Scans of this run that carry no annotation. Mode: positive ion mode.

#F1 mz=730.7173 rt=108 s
peaks <- data.frame(mz = c(122.9245, 190.9116, 206.8856, 258.8990, 274.8728, 290.8469, 342.8598, 358.8328, 410.8476, 426.8228),
  int = c(78, 37, 44, 34, 100, 21, 7, 4, 7, 5))

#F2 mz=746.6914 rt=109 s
peaks <- data.frame(mz = c(122.9245, 190.9117, 206.8857, 258.8990, 274.8728, 290.8467, 342.8611, 358.8339, 410.8487, 426.8218),
  int = c(67, 26, 62, 15, 100, 39, 5, 7, 4, 7))

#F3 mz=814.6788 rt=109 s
peaks <- data.frame(mz = c(122.9245, 190.9116, 206.8855, 258.8988, 274.8727, 290.8465, 342.8603, 358.8333, 410.8469, 426.8201),
  int = c(55, 25, 38, 23, 100, 32, 6, 7, 8, 10))

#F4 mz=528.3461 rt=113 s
peaks <- data.frame(mz = c(236.1488, 237.1521, 292.2023, 293.2050, 365.1068, 366.1122),
  int = c(100, 57, 5, 8, 2, 3))

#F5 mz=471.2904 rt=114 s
peaks <- data.frame(mz = c(176.0704, 177.0737, 184.0635, 236.1488),
  int = c(25, 21, 3, 100))

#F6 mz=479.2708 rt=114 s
peaks <- data.frame(mz = c(196.9920, 235.8755, 236.1489, 244.1294, 302.8922, 335.1043, 335.1385, 335.1736, 424.0585, 479.2768),
  int = c(4, 3, 100, 50, 4, 4, 7, 4, 4, 14))

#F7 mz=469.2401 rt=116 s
peaks <- data.frame(mz = c(60.0450, 70.0655, 136.0478, 152.0702, 162.0542, 249.0872, 318.1443),
  int = c(63, 42, 57, 60, 66, 100, 100))

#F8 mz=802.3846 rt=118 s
peaks <- data.frame(mz = c(72.0814, 147.0438, 155.1179, 186.1595, 218.1166, 275.1742, 291.0856, 306.2169, 746.2820, 802.3796),
  int = c(11, 100, 15, 19, 11, 6, 7, 47, 7, 67))

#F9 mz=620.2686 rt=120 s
peaks <- data.frame(mz = c(112.1211, 237.1104, 324.9882, 369.1299, 381.1324, 399.1422, 531.1862, 543.1857, 561.1956, 620.2683),
  int = c(4, 4, 4, 5, 53, 17, 6, 35, 100, 56))

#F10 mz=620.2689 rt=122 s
peaks <- data.frame(mz = c(72.9726, 322.7061, 335.0822, 335.1162, 381.1319, 399.1448, 531.1910, 543.1868, 561.1957, 620.2685),
  int = c(5, 5, 7, 9, 58, 10, 7, 30, 100, 41))

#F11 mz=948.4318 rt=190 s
peaks <- data.frame(mz = c(72.0815, 147.0439, 155.1177, 186.1595, 218.1172, 306.2162, 309.0975, 747.4825, 802.3806, 948.4313),
  int = c(9, 100, 12, 24, 7, 42, 10, 10, 11, 87))

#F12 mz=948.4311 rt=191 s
peaks <- data.frame(mz = c(72.0814, 147.0438, 155.1177, 186.1599, 306.2176, 309.0967, 335.1885, 746.2698, 802.3809, 948.4315),
  int = c(10, 100, 17, 18, 33, 12, 9, 10, 11, 85))

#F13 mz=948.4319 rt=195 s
peaks <- data.frame(mz = c(72.0814, 85.0288, 147.0437, 155.1177, 186.1592, 306.2165, 309.0961, 747.5822, 802.3714, 948.4323),
  int = c(8, 5, 100, 16, 15, 48, 7, 6, 8, 78))

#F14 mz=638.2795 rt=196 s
peaks <- data.frame(mz = c(221.0804, 579.2062, 638.2795),
  int = c(100, 28, 17))

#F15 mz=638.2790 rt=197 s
peaks <- data.frame(mz = c(221.0805, 579.2062, 638.2798),
  int = c(100, 20, 19))

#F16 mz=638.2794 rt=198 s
peaks <- data.frame(mz = c(221.0805, 579.2064, 638.2797),
  int = c(100, 21, 17))

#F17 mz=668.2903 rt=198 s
peaks <- data.frame(mz = c(127.8482, 177.0528, 221.0804, 300.1201, 335.1393, 335.1766, 335.2408, 609.2178, 662.9564, 668.2874),
  int = c(4, 5, 100, 5, 10, 10, 5, 15, 5, 23))

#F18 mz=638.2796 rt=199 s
peaks <- data.frame(mz = c(221.0805, 579.2050, 638.2806),
  int = c(100, 20, 18))

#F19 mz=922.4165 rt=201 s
peaks <- data.frame(mz = c(147.0437, 155.1175, 157.1335, 172.1436, 177.0544, 218.1172, 292.2015, 339.1060, 776.3571, 922.4171),
  int = c(30, 17, 36, 20, 93, 8, 100, 11, 10, 40))

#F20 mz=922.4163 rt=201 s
peaks <- data.frame(mz = c(147.0438, 155.1178, 157.1332, 172.1439, 177.0544, 261.1590, 292.2014, 339.1082, 747.6473, 922.4171),
  int = c(28, 24, 31, 20, 96, 7, 100, 6, 6, 43))

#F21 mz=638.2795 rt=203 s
peaks <- data.frame(mz = c(154.0559, 188.0705, 221.0808, 335.1358, 335.1701, 358.0154, 424.1763, 438.1892, 579.2103, 638.2811),
  int = c(6, 7, 100, 9, 12, 6, 8, 7, 15, 53))

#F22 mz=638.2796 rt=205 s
peaks <- data.frame(mz = c(173.1035, 209.1696, 221.0805, 319.1909, 335.1468, 335.1858, 397.6710, 522.5003, 579.2031, 638.2794),
  int = c(2, 2, 100, 2, 6, 5, 2, 3, 12, 45))

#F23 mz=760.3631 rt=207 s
peaks <- data.frame(mz = c(72.0814, 147.0439, 155.1176, 186.1599, 218.1181, 275.1748, 291.0854, 306.2170, 309.0967, 760.3646),
  int = c(20, 100, 22, 30, 10, 11, 7, 96, 8, 91))

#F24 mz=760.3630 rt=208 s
peaks <- data.frame(mz = c(72.0813, 147.0439, 155.1177, 165.0545, 186.1598, 275.1760, 291.0851, 306.2175, 309.0968, 760.3619),
  int = c(16, 91, 16, 11, 32, 10, 9, 98, 11, 100))

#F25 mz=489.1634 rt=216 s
peaks <- data.frame(mz = c(237.0273, 255.0901, 281.1068, 299.1158, 317.1257, 323.1156, 399.1310, 443.1582, 461.1650, 489.1604),
  int = c(15, 11, 24, 42, 13, 12, 11, 100, 9, 43))

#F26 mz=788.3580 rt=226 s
peaks <- data.frame(mz = c(72.0813, 147.0438, 155.1176, 157.1333, 165.0546, 172.1441, 291.0859, 292.2013, 309.0960, 788.3583),
  int = c(4, 100, 12, 23, 5, 14, 7, 41, 6, 25))

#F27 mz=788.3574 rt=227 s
peaks <- data.frame(mz = c(112.0760, 147.0439, 155.1175, 157.1333, 165.0544, 172.1441, 291.0862, 292.2014, 309.0966, 788.3593),
  int = c(4, 100, 13, 24, 5, 14, 7, 44, 8, 32))

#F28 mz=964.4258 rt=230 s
peaks <- data.frame(mz = c(85.0289, 145.0281, 147.0438, 155.1173, 157.1334, 172.1441, 177.0543, 292.2014, 480.2703, 964.4267),
  int = c(5, 5, 21, 10, 21, 11, 100, 49, 4, 39))

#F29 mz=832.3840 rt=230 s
peaks <- data.frame(mz = c(72.0813, 147.0438, 155.1177, 177.0544, 186.1599, 218.1173, 306.2170, 321.0963, 339.1075, 832.3846),
  int = c(14, 30, 16, 100, 20, 8, 45, 7, 7, 54))

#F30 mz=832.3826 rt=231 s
peaks <- data.frame(mz = c(72.0813, 147.0437, 155.1176, 177.0543, 186.1598, 218.1172, 306.2170, 321.0964, 339.1067, 832.3846),
  int = c(14, 26, 17, 100, 23, 9, 49, 8, 7, 71))

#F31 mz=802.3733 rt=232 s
peaks <- data.frame(mz = c(72.0813, 147.0438, 155.1176, 186.1598, 218.1172, 275.1749, 291.0858, 306.2170, 309.0965, 802.3743),
  int = c(12, 100, 12, 19, 6, 5, 6, 38, 6, 46))

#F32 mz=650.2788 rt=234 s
peaks <- data.frame(mz = c(163.0385, 164.0422, 263.0905, 399.1419, 411.1429, 429.1534, 561.1943, 573.1957, 591.2068, 650.2783),
  int = c(6, 5, 6, 8, 85, 43, 4, 14, 100, 33))

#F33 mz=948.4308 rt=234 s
peaks <- data.frame(mz = c(72.0814, 85.0289, 147.0439, 155.1177, 186.1599, 218.1169, 306.2170, 309.0958, 802.3766, 948.4315),
  int = c(9, 5, 100, 13, 17, 6, 44, 5, 8, 69))

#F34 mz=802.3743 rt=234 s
peaks <- data.frame(mz = c(72.0814, 147.0439, 155.1176, 160.1808, 186.1600, 218.1176, 275.1743, 291.0870, 306.2172, 802.3747),
  int = c(14, 100, 12, 3, 16, 4, 4, 3, 38, 58))

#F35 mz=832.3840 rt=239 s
peaks <- data.frame(mz = c(72.0814, 147.0439, 155.1178, 177.0544, 186.1599, 218.1169, 275.1750, 306.2171, 339.1071, 832.3846),
  int = c(14, 28, 15, 100, 23, 7, 7, 50, 8, 70))

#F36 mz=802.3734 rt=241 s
peaks <- data.frame(mz = c(72.0813, 147.0438, 155.1177, 186.1598, 218.1176, 275.1749, 291.0866, 306.2171, 309.0956, 802.3743),
  int = c(11, 100, 14, 18, 5, 4, 5, 40, 5, 54))

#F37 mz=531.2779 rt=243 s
peaks <- data.frame(mz = c(259.1059, 274.1165, 383.2066, 399.2003, 427.1951, 459.2214, 471.2581, 499.1807, 499.2526, 531.2786),
  int = c(1, 1, 4, 2, 13, 4, 1, 1, 18, 100))

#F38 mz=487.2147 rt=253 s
peaks <- data.frame(mz = c(333.0788, 335.0944, 487.2119),
  int = c(84, 24, 100))

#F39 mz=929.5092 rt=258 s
peaks <- data.frame(mz = c(411.2003, 469.1757, 469.2417, 483.2577),
  int = c(12, 4, 100, 47))

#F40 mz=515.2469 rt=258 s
peaks <- data.frame(mz = c(426.2357, 443.1888, 469.2416, 515.2464),
  int = c(12, 3, 100, 24))

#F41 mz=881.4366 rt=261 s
peaks <- data.frame(mz = c(86.0968, 223.1074, 319.1649, 336.1911, 364.1859, 432.2489, 449.2751, 459.2596, 460.2434, 477.2701),
  int = c(22, 13, 12, 54, 45, 6, 30, 7, 11, 100))

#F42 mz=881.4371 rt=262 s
peaks <- data.frame(mz = c(86.0969, 223.1072, 319.1647, 336.1912, 364.1858, 432.2495, 449.2749, 459.2585, 460.2440, 477.2702),
  int = c(20, 13, 11, 51, 45, 7, 31, 6, 11, 100))

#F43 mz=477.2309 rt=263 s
peaks <- data.frame(mz = c(86.0969, 206.0802, 223.1073, 319.1648, 335.0955, 336.1912, 364.1862, 449.2755, 460.2451, 477.2261),
  int = c(18, 3, 11, 7, 4, 34, 25, 15, 5, 100))

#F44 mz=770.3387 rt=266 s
peaks <- data.frame(mz = c(542.2289, 559.2521, 560.2384, 577.2629, 586.2186, 603.2440, 607.2719, 633.2550, 740.3293, 770.3386),
  int = c(26, 32, 17, 37, 40, 100, 23, 77, 30, 88))

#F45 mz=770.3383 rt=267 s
peaks <- data.frame(mz = c(542.2281, 559.2534, 560.2375, 577.2650, 586.2183, 603.2439, 607.2746, 633.2549, 740.3269, 770.3381),
  int = c(27, 33, 15, 34, 40, 100, 29, 74, 29, 83))

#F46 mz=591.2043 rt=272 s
peaks <- data.frame(mz = c(166.2156, 367.0423, 429.1508, 448.0004, 561.2719, 591.2016),
  int = c(4, 4, 35, 5, 13, 100))

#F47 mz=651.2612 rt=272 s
peaks <- data.frame(mz = c(261.0867, 313.0828, 331.0919, 398.1696, 452.1788, 468.1752, 482.1914, 498.1891, 531.2620, 651.2599),
  int = c(54, 10, 78, 54, 34, 50, 100, 13, 11, 97))

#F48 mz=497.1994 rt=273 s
peaks <- data.frame(mz = c(229.1218, 289.0521, 314.1123, 342.1070, 358.1649, 360.1189, 415.2208, 453.2073, 479.2191, 497.1974),
  int = c(10, 18, 13, 20, 16, 52, 12, 28, 15, 100))

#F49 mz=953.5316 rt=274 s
peaks <- data.frame(mz = c(223.1074, 227.1749, 319.1647, 336.1913, 364.1861, 431.2646, 432.2488, 449.2752, 460.2439, 477.2702),
  int = c(32, 8, 26, 28, 14, 10, 18, 21, 9, 100))

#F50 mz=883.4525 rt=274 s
peaks <- data.frame(mz = c(206.0808, 223.1075, 227.1755, 319.1647, 336.1911, 364.1856, 431.2657, 432.2476, 449.2750, 477.2702),
  int = c(9, 34, 8, 29, 29, 15, 9, 18, 23, 100))

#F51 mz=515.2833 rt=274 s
peaks <- data.frame(mz = c(67.0197, 82.8755, 196.1347, 367.2036, 411.2004, 483.2587, 515.2855),
  int = c(4, 5, 5, 5, 17, 13, 100))

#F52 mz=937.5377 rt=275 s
peaks <- data.frame(mz = c(191.1177, 223.1073, 302.1857, 319.1652, 336.1902, 432.2504, 443.2646, 449.2738, 461.2762, 477.2702),
  int = c(27, 31, 15, 23, 28, 17, 100, 18, 42, 82))

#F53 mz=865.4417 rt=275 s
peaks <- data.frame(mz = c(191.1175, 285.1595, 302.1860, 304.2012, 332.1961, 398.2429, 415.2695, 426.2385, 443.2645, 461.2750),
  int = c(37, 9, 15, 9, 10, 12, 5, 8, 100, 41))

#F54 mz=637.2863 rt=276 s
peaks <- data.frame(mz = c(164.0702, 305.1128, 426.2014, 428.1817, 452.1805, 468.1775, 482.1914, 589.2654, 607.2775, 637.2858),
  int = c(55, 100, 25, 34, 52, 41, 42, 31, 38, 52))

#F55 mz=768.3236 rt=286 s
peaks <- data.frame(mz = c(531.2589, 539.2286, 540.2087, 557.2386, 575.2504, 587.2507, 601.2292, 605.2599, 631.2385, 768.3216),
  int = c(35, 23, 15, 50, 29, 13, 43, 46, 85, 100))

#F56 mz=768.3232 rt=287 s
peaks <- data.frame(mz = c(513.2493, 531.2611, 539.2285, 557.2389, 575.2493, 601.2281, 605.2592, 631.2374, 738.3099, 768.3239),
  int = c(11, 34, 23, 55, 29, 41, 40, 74, 16, 100))

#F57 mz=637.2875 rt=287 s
peaks <- data.frame(mz = c(261.0867, 331.0922, 398.1707, 452.1810, 468.1770, 470.1901, 482.1919, 500.2042, 619.2749, 637.2802),
  int = c(47, 67, 37, 100, 38, 50, 83, 28, 79, 51))

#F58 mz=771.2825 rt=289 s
peaks <- data.frame(mz = c(412.1479, 452.1798, 453.1830, 482.1920, 483.1944, 591.2515, 609.2284, 619.2736, 620.2781, 771.2787),
  int = c(16, 21, 24, 26, 37, 12, 27, 10, 39, 100))

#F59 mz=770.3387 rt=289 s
peaks <- data.frame(mz = c(408.1892, 452.1809, 456.2104, 482.1913, 560.2366, 589.2660, 590.2507, 619.2753, 633.2516, 770.3416),
  int = c(9, 68, 12, 100, 10, 21, 28, 78, 15, 20))

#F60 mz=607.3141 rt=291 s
peaks <- data.frame(mz = c(379.1341, 396.1385, 408.1913, 426.2006, 438.2019, 440.2126, 445.1836, 545.2742, 575.2858, 589.2617),
  int = c(6, 21, 87, 6, 100, 7, 13, 34, 80, 8))

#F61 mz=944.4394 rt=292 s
peaks <- data.frame(mz = c(86.0607, 100.1123, 120.0808, 144.1017, 201.0873, 382.1599, 486.1851, 702.2766, 883.3788, 944.4366),
  int = c(5, 100, 4, 54, 4, 18, 4, 12, 4, 5))

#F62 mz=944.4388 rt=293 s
peaks <- data.frame(mz = c(82.9774, 100.1123, 119.0247, 133.1661, 144.1017, 155.0811, 201.0886, 230.2007, 382.1605, 702.2762),
  int = c(5, 100, 5, 5, 54, 5, 5, 5, 18, 9))

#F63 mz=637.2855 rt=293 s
peaks <- data.frame(mz = c(261.0866, 331.0918, 398.1704, 452.1805, 468.1750, 470.1912, 482.1916, 500.2022, 619.2750, 637.2845),
  int = c(83, 100, 87, 87, 62, 45, 85, 45, 67, 29))

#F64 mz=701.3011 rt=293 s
peaks <- data.frame(mz = c(123.0804, 164.0705, 181.0967, 285.0866, 303.0961, 427.1853, 471.1762, 489.1854, 651.2652, 669.2750),
  int = c(100, 34, 27, 16, 15, 30, 33, 26, 17, 95))

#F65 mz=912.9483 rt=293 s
peaks <- data.frame(mz = c(366.1652, 386.2430, 470.1913, 521.3116, 547.2905, 548.2938, 644.3430, 731.3749, 867.3915, 894.4379),
  int = c(50, 14, 66, 10, 100, 19, 15, 25, 10, 13))

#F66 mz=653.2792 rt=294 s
peaks <- data.frame(mz = c(162.0547, 305.1127, 414.1654, 426.2018, 444.2123, 452.1801, 468.1755, 477.2301, 587.2495, 605.2598),
  int = c(20, 100, 12, 41, 15, 12, 13, 58, 29, 25))

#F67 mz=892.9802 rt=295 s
peaks <- data.frame(mz = c(366.1653, 366.2734, 470.1913, 471.1945, 527.3218, 528.3251, 529.3372, 711.4061, 712.4094, 874.4692),
  int = c(51, 15, 76, 19, 100, 33, 14, 27, 14, 12))

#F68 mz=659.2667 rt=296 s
peaks <- data.frame(mz = c(363.1181, 448.1458, 466.1937, 472.1481, 490.1575, 491.1656, 492.1732, 611.2474, 629.2568, 659.2674),
  int = c(6, 70, 6, 3, 11, 35, 100, 5, 94, 98))

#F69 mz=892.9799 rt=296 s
peaks <- data.frame(mz = c(366.1653, 366.2733, 470.1914, 471.1945, 527.3219, 528.3250, 529.3371, 711.4062, 712.4097, 874.4691),
  int = c(50, 14, 76, 20, 100, 38, 14, 30, 17, 13))

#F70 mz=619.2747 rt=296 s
peaks <- data.frame(mz = c(261.0865, 301.1176, 398.1703, 434.1703, 452.1809, 464.1812, 482.1916, 571.2550, 589.2640, 619.2753),
  int = c(100, 10, 37, 62, 98, 9, 90, 17, 19, 81))

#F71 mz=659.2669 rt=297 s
peaks <- data.frame(mz = c(362.1101, 363.1180, 448.1461, 466.1954, 490.1575, 491.1655, 492.1731, 611.2434, 629.2568, 659.2675),
  int = c(4, 7, 67, 5, 10, 35, 100, 5, 91, 91))

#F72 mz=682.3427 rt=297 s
peaks <- data.frame(mz = c(164.0703, 181.0968, 305.1126, 426.2047, 444.2121, 452.1811, 468.1742, 470.1918, 589.2645, 607.2748),
  int = c(27, 22, 82, 36, 35, 54, 24, 51, 100, 91))

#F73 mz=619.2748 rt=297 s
peaks <- data.frame(mz = c(261.0865, 313.0814, 398.1700, 434.1704, 452.1810, 464.1816, 482.1916, 571.2547, 589.2642, 619.2756),
  int = c(98, 10, 35, 69, 97, 8, 100, 19, 21, 87))

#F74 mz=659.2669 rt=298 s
peaks <- data.frame(mz = c(362.1099, 363.1194, 448.1465, 466.1948, 472.1484, 490.1592, 491.1661, 492.1734, 629.2567, 659.2676),
  int = c(2, 6, 61, 4, 3, 10, 32, 100, 86, 91))

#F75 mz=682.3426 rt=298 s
peaks <- data.frame(mz = c(164.0706, 305.1128, 426.2049, 444.2124, 452.1812, 468.1736, 470.1909, 589.2650, 607.2752, 619.2740),
  int = c(27, 83, 37, 37, 68, 25, 45, 100, 99, 21))

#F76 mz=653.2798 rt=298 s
peaks <- data.frame(mz = c(162.0547, 277.0816, 305.1127, 331.0923, 414.1653, 426.2018, 444.2126, 587.2491, 605.2578, 635.2706),
  int = c(15, 48, 75, 11, 100, 31, 12, 20, 15, 16))

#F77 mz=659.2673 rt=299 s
peaks <- data.frame(mz = c(363.1179, 448.1463, 466.1935, 474.1636, 490.1566, 491.1652, 492.1736, 611.2480, 629.2570, 659.2675),
  int = c(8, 71, 7, 4, 11, 32, 100, 4, 99, 96))

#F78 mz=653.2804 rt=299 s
peaks <- data.frame(mz = c(261.0865, 277.0816, 305.1127, 331.0919, 414.1653, 426.2014, 498.1871, 500.2026, 635.2700, 653.2802),
  int = c(7, 47, 15, 8, 100, 7, 10, 5, 13, 8))

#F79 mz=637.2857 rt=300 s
peaks <- data.frame(mz = c(164.0703, 305.1126, 398.1683, 426.2039, 444.2126, 452.1811, 468.1752, 470.1920, 589.2652, 607.2751),
  int = c(34, 100, 21, 44, 30, 89, 25, 28, 70, 30))

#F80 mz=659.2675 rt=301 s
peaks <- data.frame(mz = c(363.1180, 448.1462, 466.1950, 474.1655, 490.1583, 491.1652, 492.1732, 611.2458, 629.2571, 659.2674),
  int = c(7, 83, 7, 4, 11, 43, 100, 5, 80, 95))

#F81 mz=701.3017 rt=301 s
peaks <- data.frame(mz = c(123.0805, 164.0704, 285.0869, 287.1021, 381.1803, 427.1862, 471.1776, 561.2747, 651.2643, 669.2753),
  int = c(100, 43, 18, 16, 15, 38, 24, 22, 29, 65))

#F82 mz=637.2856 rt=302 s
peaks <- data.frame(mz = c(164.0703, 181.0968, 263.1021, 305.1125, 426.2042, 444.2121, 452.1809, 470.1913, 589.2646, 607.2752),
  int = c(41, 23, 17, 100, 47, 30, 53, 25, 44, 20))

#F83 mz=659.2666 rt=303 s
peaks <- data.frame(mz = c(203.0780, 362.1101, 363.1185, 448.1468, 466.1942, 490.1594, 491.1655, 492.1734, 629.2574, 659.2679),
  int = c(3, 3, 5, 100, 3, 7, 47, 98, 40, 64))

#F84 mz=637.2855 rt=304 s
peaks <- data.frame(mz = c(164.0703, 181.0967, 263.1020, 305.1126, 426.2044, 444.2123, 452.1809, 470.1911, 589.2647, 607.2756),
  int = c(39, 19, 18, 100, 52, 34, 63, 24, 55, 25))

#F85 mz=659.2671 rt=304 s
peaks <- data.frame(mz = c(186.0523, 363.1188, 448.1464, 466.1944, 490.1576, 491.1658, 492.1733, 611.2468, 629.2569, 659.2676),
  int = c(3, 5, 73, 5, 13, 33, 77, 3, 90, 100))

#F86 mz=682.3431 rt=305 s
peaks <- data.frame(mz = c(164.0704, 305.1129, 426.2047, 444.2124, 452.1815, 468.1746, 470.1909, 589.2648, 607.2755, 619.2743),
  int = c(24, 82, 47, 45, 69, 26, 37, 100, 83, 23))

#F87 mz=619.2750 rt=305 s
peaks <- data.frame(mz = c(261.0865, 301.1176, 313.0810, 398.1701, 434.1701, 452.1810, 482.1917, 571.2544, 589.2650, 619.2758),
  int = c(30, 11, 11, 13, 19, 100, 25, 8, 21, 27))

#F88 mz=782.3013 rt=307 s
peaks <- data.frame(mz = c(128.1072, 406.1763, 408.1910, 452.1809, 482.1915, 589.2679, 615.2081, 619.2761, 645.2188, 782.3024),
  int = c(7, 5, 10, 86, 100, 16, 8, 46, 27, 23))

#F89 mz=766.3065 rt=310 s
peaks <- data.frame(mz = c(142.1224, 406.1754, 529.2413, 553.2068, 555.2213, 573.2335, 599.2133, 629.2233, 736.3003, 766.3069),
  int = c(59, 11, 5, 7, 17, 7, 100, 64, 11, 50))

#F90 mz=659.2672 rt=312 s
peaks <- data.frame(mz = c(363.1177, 448.1460, 466.1964, 474.1621, 490.1563, 491.1656, 492.1733, 611.2471, 629.2569, 659.2668),
  int = c(3, 55, 4, 6, 12, 24, 67, 8, 73, 100))

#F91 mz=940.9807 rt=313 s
peaks <- data.frame(mz = c(185.0920, 366.1655, 470.1903, 488.2540, 490.2711, 516.2484, 881.4066, 882.4113, 912.4852, 913.4880),
  int = c(8, 46, 14, 8, 8, 38, 82, 26, 100, 30))

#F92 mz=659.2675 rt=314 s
peaks <- data.frame(mz = c(420.1523, 448.1466, 474.1620, 490.1587, 491.1657, 492.1734, 583.2503, 611.2470, 629.2572, 659.2676),
  int = c(17, 51, 6, 10, 21, 58, 4, 4, 64, 100))

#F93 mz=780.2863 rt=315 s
peaks <- data.frame(mz = c(404.1597, 406.1739, 450.1649, 569.2057, 587.2432, 613.1921, 643.2026, 645.2208, 750.2704, 780.2874),
  int = c(13, 14, 29, 18, 10, 87, 100, 18, 13, 38))

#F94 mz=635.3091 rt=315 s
peaks <- data.frame(mz = c(122.0964, 424.1483, 436.1859, 466.1543, 573.2691, 589.2645, 591.2802, 605.2959, 617.2589, 635.3071),
  int = c(100, 30, 15, 22, 15, 19, 17, 32, 15, 66))

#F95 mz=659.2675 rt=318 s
peaks <- data.frame(mz = c(363.1180, 448.1461, 474.1617, 490.1570, 491.1661, 492.1733, 583.2501, 611.2468, 629.2572, 659.2675),
  int = c(4, 47, 7, 8, 24, 57, 4, 8, 66, 100))

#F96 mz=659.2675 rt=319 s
peaks <- data.frame(mz = c(448.1456, 474.1619, 490.1569, 491.1659, 492.1731, 583.2486, 611.2469, 629.2570, 641.2544, 659.2676),
  int = c(29, 9, 7, 16, 53, 6, 8, 57, 6, 100))

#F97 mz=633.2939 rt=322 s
peaks <- data.frame(mz = c(466.1968, 496.2072, 603.2811, 633.2878),
  int = c(55, 100, 6, 30))

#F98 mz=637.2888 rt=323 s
peaks <- data.frame(mz = c(122.0965, 261.0867, 305.1125, 398.1701, 426.2069, 450.1631, 452.1819, 468.1758, 589.2647, 619.2651),
  int = c(100, 42, 56, 61, 23, 29, 22, 85, 26, 28))

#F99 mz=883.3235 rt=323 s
peaks <- data.frame(mz = c(122.0965, 261.0866, 398.1716, 436.1862, 452.1803, 470.1920, 573.2714, 591.2806, 599.2482, 617.2606),
  int = c(100, 23, 12, 25, 4, 14, 37, 22, 12, 10))

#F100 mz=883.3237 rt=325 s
peaks <- data.frame(mz = c(122.0965, 181.0967, 261.0867, 398.1714, 436.1869, 470.1920, 573.2697, 591.2800, 599.2504, 617.2590),
  int = c(100, 4, 13, 7, 15, 14, 22, 20, 11, 7))

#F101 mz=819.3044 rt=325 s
peaks <- data.frame(mz = c(448.1483, 476.1785, 490.1543, 491.1670, 492.1735, 595.2552, 613.2596, 639.2423, 657.2564, 819.3036),
  int = c(44, 8, 13, 32, 75, 17, 14, 100, 28, 28))

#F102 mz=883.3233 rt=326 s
peaks <- data.frame(mz = c(122.0965, 261.0865, 398.1711, 436.1859, 452.1789, 470.1920, 573.2698, 591.2806, 599.2501, 617.2598),
  int = c(100, 8, 5, 10, 3, 13, 17, 20, 9, 7))

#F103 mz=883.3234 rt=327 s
peaks <- data.frame(mz = c(122.0964, 261.0865, 398.1678, 436.1881, 452.1816, 470.1913, 573.2711, 591.2785, 599.2491, 617.2575),
  int = c(100, 10, 6, 12, 5, 13, 14, 22, 7, 8))

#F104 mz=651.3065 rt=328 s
peaks <- data.frame(mz = c(122.0965, 261.0863, 319.1281, 452.1801, 466.1970, 482.1920, 484.2075, 589.2646, 603.2805, 621.2908),
  int = c(32, 18, 26, 100, 34, 16, 46, 41, 23, 32))

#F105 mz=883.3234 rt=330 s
peaks <- data.frame(mz = c(122.0964, 181.0971, 261.0860, 436.1852, 452.1821, 470.1913, 573.2707, 591.2807, 599.2471, 617.2604),
  int = c(100, 4, 6, 14, 3, 15, 17, 22, 12, 10))

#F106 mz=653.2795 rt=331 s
peaks <- data.frame(mz = c(122.0963, 177.0542, 277.0813, 400.1764, 414.1649, 480.1771, 498.1915, 516.1960, 635.2713, 653.2878),
  int = c(3, 4, 55, 3, 100, 3, 4, 4, 12, 8))

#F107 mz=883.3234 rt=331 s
peaks <- data.frame(mz = c(122.0964, 181.0964, 261.0873, 436.1858, 452.1813, 470.1914, 573.2684, 591.2798, 599.2473, 617.2604),
  int = c(100, 5, 8, 16, 4, 16, 16, 20, 12, 11))

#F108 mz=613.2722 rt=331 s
peaks <- data.frame(mz = c(239.1354, 244.0937, 396.1404, 397.1248, 415.1365, 416.1898, 498.1715, 526.1675, 565.2476, 613.2715),
  int = c(3, 10, 12, 6, 10, 4, 6, 28, 3, 100))

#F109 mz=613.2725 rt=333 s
peaks <- data.frame(mz = c(243.2661, 244.0931, 396.1396, 415.1366, 416.1872, 498.1721, 526.1686, 547.2569, 565.2517, 613.2708),
  int = c(4, 11, 11, 8, 4, 5, 26, 4, 5, 100))

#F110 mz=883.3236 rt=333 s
peaks <- data.frame(mz = c(122.0964, 261.0877, 398.1745, 436.1855, 452.1802, 470.1913, 573.2700, 591.2816, 599.2477, 617.2606),
  int = c(100, 5, 3, 14, 4, 11, 17, 19, 12, 14))

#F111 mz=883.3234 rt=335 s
peaks <- data.frame(mz = c(122.0964, 181.0970, 191.0806, 436.1857, 452.1798, 470.1912, 573.2696, 591.2803, 599.2486, 617.2597),
  int = c(100, 4, 2, 3, 3, 12, 5, 10, 4, 6))

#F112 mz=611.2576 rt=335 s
peaks <- data.frame(mz = c(177.0541, 221.1254, 239.1360, 242.0786, 394.1262, 395.1097, 413.1204, 416.1813, 524.1522, 611.2564),
  int = c(4, 4, 13, 8, 16, 4, 11, 11, 23, 100))

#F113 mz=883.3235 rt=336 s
peaks <- data.frame(mz = c(122.0964, 181.0974, 370.1488, 436.1851, 452.1797, 470.1916, 573.2701, 591.2806, 599.2495, 617.2598),
  int = c(100, 4, 2, 4, 3, 13, 5, 10, 5, 7))

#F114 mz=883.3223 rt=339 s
peaks <- data.frame(mz = c(122.0964, 181.0970, 191.0811, 436.1849, 452.1806, 470.1917, 573.2702, 591.2806, 599.2510, 617.2599),
  int = c(100, 4, 2, 3, 3, 13, 5, 12, 4, 6))

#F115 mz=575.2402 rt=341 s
peaks <- data.frame(mz = c(122.0964, 133.0284, 149.0595, 165.0546, 175.0388, 201.0544, 251.1391, 293.0802, 307.0957, 325.1064),
  int = c(11, 41, 32, 29, 59, 17, 12, 12, 8, 100))

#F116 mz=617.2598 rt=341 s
peaks <- data.frame(mz = c(162.0548, 380.1953, 382.2116, 426.2014, 452.1807, 456.2121, 464.1809, 482.1916, 587.2490, 617.2594),
  int = c(2, 2, 23, 100, 5, 55, 3, 3, 54, 82))

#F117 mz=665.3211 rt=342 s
peaks <- data.frame(mz = c(387.1159, 405.1259, 406.1756, 466.1965, 478.1996, 496.2070, 498.2261, 528.2299, 603.2809, 633.2906),
  int = c(3, 7, 3, 100, 2, 75, 2, 2, 33, 62))

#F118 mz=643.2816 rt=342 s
peaks <- data.frame(mz = c(274.1046, 426.1516, 427.1347, 445.1460, 446.2010, 525.2100, 528.1848, 556.1783, 595.2566, 643.2814),
  int = c(16, 7, 4, 9, 6, 19, 5, 20, 3, 100))

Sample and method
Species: Selaginella kraussiana
Mass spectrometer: Orbitrap Fusion
Study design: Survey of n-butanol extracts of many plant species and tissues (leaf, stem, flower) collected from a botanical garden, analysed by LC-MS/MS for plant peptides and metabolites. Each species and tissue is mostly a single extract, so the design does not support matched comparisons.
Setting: botanical garden, adult live plants
Study: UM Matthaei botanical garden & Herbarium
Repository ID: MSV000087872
